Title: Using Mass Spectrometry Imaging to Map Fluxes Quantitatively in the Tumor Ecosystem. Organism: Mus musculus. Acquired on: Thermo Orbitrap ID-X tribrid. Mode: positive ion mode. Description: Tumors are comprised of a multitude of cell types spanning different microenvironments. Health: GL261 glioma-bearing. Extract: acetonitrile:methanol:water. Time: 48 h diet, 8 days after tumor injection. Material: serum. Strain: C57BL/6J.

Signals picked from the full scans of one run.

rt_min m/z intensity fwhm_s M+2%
4.68 105.037 1.0e4 9 -
4.71 116.064 7.2e4 13 -
4.71 487.178 5.1e4 9 -
4.71 354.148 4.3e4 9 -
4.71 250.113 4.0e4 11 -
4.71 265.158 3.1e4 9 -
4.71 249.109 3.0e4 13 -
4.71 251.116 2.9e4 11 -
4.71 150.055 2.6e4 34 -
4.71 248.106 1.9e4 11 -
4.71 113.048 1.8e4 9 -
4.71 154.086 1.7e4 47 -
4.71 69.113 1.4e4 28 -
4.75 295.129 7.4e4 11 -
4.75 297.136 5.5e4 9 -
4.75 296.132 4.8e4 9 -
4.75 298.139 4.5e4 9 -
4.75 245.077 2.4e4 11 -
4.75 181.999 2.2e4 40 -
4.75 209.117 1.3e4 36 -
4.79 204.134 1.0e5 13 -
4.79 188.074 9.6e4 15 97
4.79 205.137 3.4e4 13 -
4.79 253.227 3.1e4 17 -
4.79 471.109 3.0e4 13 -
4.79 146.057 2.9e4 8 -
4.79 243.053 2.8e4 13 -
4.79 308.045 2.5e4 15 -
4.79 431.169 2.4e4 13 -
4.79 820.266 1.6e4 8 -
4.79 310.043 1.4e4 11 -
4.82 227.079 1.6e5 15 -
4.82 189.068 8.2e4 13 -
4.82 200.237 7.7e4 23 -
4.82 89.039 4.2e4 13 -
4.82 127.050 3.7e4 11 -
4.82 283.074 3.0e4 15 -
4.82 168.081 2.9e4 11 -
4.82 88.076 2.7e4 19 -
4.82 183.092 2.2e4 11 -
4.82 123.093 1.4e4 21 -
4.82 179.036 1.1e4 28 -
4.86 188.075 1.7e5 15 99
4.86 205.091 9.5e4 13 -
4.86 206.094 8.7e4 13 -
4.86 144.044 4.9e4 13 -
4.86 188.078 4.5e4 13 -
4.86 202.216 4.4e4 19 -
4.86 249.061 3.9e4 17 -
4.86 188.061 3.6e4 15 -
4.86 119.016 3.4e4 17 -
4.86 188.083 3.4e4 8 -
4.86 444.199 3.1e4 8 -
4.86 146.062 2.7e4 11 -
4.86 222.124 2.6e4 13 -
4.86 118.067 2.6e4 11 -
4.86 159.093 1.8e4 13 -
4.86 144.084 1.8e4 13 -
4.86 718.022 1.8e4 32 -
4.86 205.105 1.8e4 15 -
4.86 266.048 1.4e4 8 -
4.86 716.025 1.0e4 15 -
4.86 165.102 7.0e3 15 -
4.89 103.050 6.3e4 13 -
4.89 205.104 6.1e4 15 -
4.89 113.035 3.7e4 11 -
4.89 75.055 3.2e4 13 -
4.89 205.089 2.8e4 15 -
4.89 262.091 2.7e4 13 -
4.89 171.138 1.3e4 40 -
4.89 397.044 1.3e4 13 -
4.89 177.048 1.1e4 28 -
4.93 186.222 1.4e5 19 -
4.93 230.047 1.3e5 28 -
4.93 712.067 1.1e5 21 -
4.93 194.070 7.8e4 28 -
4.93 718.058 3.3e4 34 -
4.93 173.092 2.3e4 13 -
4.93 873.075 2.2e4 15 -
4.93 183.996 1.9e4 45 -
4.93 179.045 1.5e4 13 -
4.93 343.005 1.3e4 38 -
4.93 182.154 1.2e4 40 -
4.93 176.107 9.7e3 38 -
4.96 116.070 1.5e5 9 -
4.96 105.090 1.3e5 34 -
4.96 552.060 1.1e5 17 -
4.96 141.067 1.1e5 28 -
4.96 71.037 9.6e4 28 -
4.96 124.040 8.3e4 26 -
4.96 90.061 7.5e4 34 -
4.96 196.067 7.5e4 28 -
4.96 148.097 7.2e4 23 -
4.96 143.064 6.0e4 28 -
4.96 183.035 5.6e4 32 -
4.96 126.037 5.6e4 34 -
4.96 107.087 3.8e4 30 -
4.96 311.548 3.6e4 15 -
4.96 312.547 3.4e4 19 -
4.96 79.230 2.9e4 15 -
